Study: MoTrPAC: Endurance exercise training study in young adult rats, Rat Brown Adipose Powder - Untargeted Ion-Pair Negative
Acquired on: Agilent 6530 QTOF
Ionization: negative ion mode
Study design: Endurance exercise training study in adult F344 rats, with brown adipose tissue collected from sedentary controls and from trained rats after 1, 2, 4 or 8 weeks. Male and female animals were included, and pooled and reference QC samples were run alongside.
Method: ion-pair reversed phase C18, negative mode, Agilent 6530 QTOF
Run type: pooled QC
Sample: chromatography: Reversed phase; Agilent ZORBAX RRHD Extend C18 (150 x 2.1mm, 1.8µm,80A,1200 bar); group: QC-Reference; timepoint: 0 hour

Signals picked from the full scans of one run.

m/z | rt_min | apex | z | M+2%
292.924 | 5.97 | 1.5e4 | - | -
191.020 | 5.97 | 1.3e4 | 1 | -
176.936 | 5.97 | 1.3e4 | - | -
298.024 | 5.97 | 9.8e3 | 1 | -
314.906 | 5.97 | 9.5e3 | - | -
96.970 | 5.99 | 4.5e4 | - | -
78.960 | 5.99 | 1.4e4 | - | -
346.297 | 5.99 | 1.3e4 | 1 | -
134.895 | 6.04 | 1.3e5 | - | -
136.892 | 6.04 | 4.7e4 | - | -
135.895 | 6.04 | 1.6e4 | - | -
399.949 | 6.05 | 1.2e4 | - | -
955.972 | 6.12 | 1.5e4 | - | -
72.943 | 6.14 | 1.1e4 | - | -
70.947 | 6.19 | 1.5e4 | - | -
217.003 | 6.32 | 1.3e4 | - | -
1010.027 | 6.40 | 8.9e3 | 1 | -
89.025 | 6.42 | 3.6e4 | 1 | -
128.035 | 6.42 | 1.0e4 | - | -
307.035 | 6.44 | 3.0e4 | 1 | 4
313.052 | 6.44 | 2.1e4 | 1 | -
425.067 | 6.44 | 1.0e4 | - | -
201.038 | 6.45 | 4.3e4 | 1 | -
419.049 | 6.45 | 2.7e4 | 1 | 4
531.062 | 6.45 | 9.0e3 | 1 | -
277.024 | 6.47 | 1.8e4 | 1 | -
389.038 | 6.47 | 1.3e4 | 1 | -
359.027 | 6.47 | 1.2e4 | 1 | -
247.014 | 6.49 | 1.9e4 | - | -
329.017 | 6.49 | 1.3e4 | 1 | -
171.027 | 6.49 | 1.2e4 | - | -
204.965 | 6.50 | 1.1e4 | - | -
265.042 | 6.60 | 1.9e4 | - | -
92.929 | 6.62 | 1.2e4 | - | -
96.970 | 6.62 | 9.1e3 | - | -
203.083 | 6.64 | 6.7e4 | 1 | 30
116.929 | 6.64 | 3.2e4 | 1 | 8
285.086 | 6.64 | 2.5e4 | 1 | 30
361.072 | 6.64 | 1.9e4 | 1 | 40
443.075 | 6.64 | 1.5e4 | 1 | 31
429.154 | 6.64 | 1.2e4 | 1 | 65
340.995 | 6.74 | 1.0e4 | - | -
171.007 | 6.75 | 2.0e4 | - | -
422.998 | 6.75 | 1.3e4 | - | -
350.978 | 6.75 | 1.2e4 | - | -
300.985 | 6.79 | 9.0e3 | - | -
261.030 | 6.80 | 2.6e4 | 1 | -
343.032 | 6.80 | 2.1e4 | 1 | -
297.036 | 6.80 | 1.9e4 | - | -
218.981 | 6.80 | 1.4e4 | - | -
423.067 | 6.80 | 1.2e4 | - | -
229.070 | 6.82 | 1.0e5 | 1 | -
103.041 | 6.82 | 6.2e4 | 1 | -
349.082 | 6.82 | 5.6e4 | 1 | -
355.099 | 6.82 | 4.9e4 | 1 | -
431.085 | 6.82 | 4.9e4 | 1 | -
475.111 | 6.82 | 4.8e4 | 1 | -
305.056 | 6.82 | 3.5e4 | - | -
387.058 | 6.82 | 2.6e4 | 1 | -
263.008 | 6.82 | 2.6e4 | - | -
389.037 | 6.82 | 2.5e4 | 1 | 45
493.084 | 6.82 | 2.5e4 | 1 | 42
185.043 | 6.82 | 2.4e4 | 1 | -
557.114 | 6.82 | 2.2e4 | 1 | -
481.128 | 6.82 | 2.2e4 | - | -
601.139 | 6.82 | 2.0e4 | - | -
437.102 | 6.82 | 1.8e4 | 1 | -
311.073 | 6.82 | 1.7e4 | 1 | -
619.113 | 6.82 | 1.5e4 | - | -
469.059 | 6.82 | 1.4e4 | - | -
515.067 | 6.82 | 1.3e4 | 1 | -
513.087 | 6.82 | 1.3e4 | 1 | -
345.011 | 6.82 | 1.2e4 | 1 | 39
425.035 | 6.82 | 1.1e4 | - | -
160.999 | 6.82 | 1.1e4 | - | -
265.005 | 6.82 | 9.9e3 | - | -
367.054 | 6.84 | 2.2e4 | 1 | 41
393.076 | 6.84 | 1.2e4 | - | -
449.058 | 6.84 | 9.8e3 | - | -
448.070 | 6.87 | 1.4e4 | - | -
454.088 | 6.87 | 1.3e4 | - | -
80.917 | 6.89 | 1.2e5 | - | -
78.919 | 6.89 | 8.6e4 | - | -
132.924 | 6.89 | 1.6e4 | - | -
178.845 | 6.89 | 1.1e4 | - | -
657.124 | 6.89 | 1.1e4 | 1 | -
272.089 | 6.89 | 9.0e3 | - | -
306.077 | 6.90 | 2.3e5 | 1 | 6
328.059 | 6.90 | 7.1e4 | 1 | 7
635.142 | 6.90 | 3.2e4 | 1 | 14
300.048 | 6.90 | 2.0e4 | - | -
404.045 | 6.90 | 1.9e4 | 1 | -
406.004 | 6.90 | 1.3e4 | - | -
426.032 | 6.90 | 9.0e3 | - | -
410.061 | 6.92 | 1.2e4 | 1 | -
166.018 | 6.92 | 1.1e4 | - | -
350.040 | 6.92 | 1.0e4 | - | -
486.047 | 6.92 | 9.8e3 | 1 | -
498.984 | 7.04 | 1.0e4 | - | -
398.982 | 7.10 | 1.3e4 | - | -
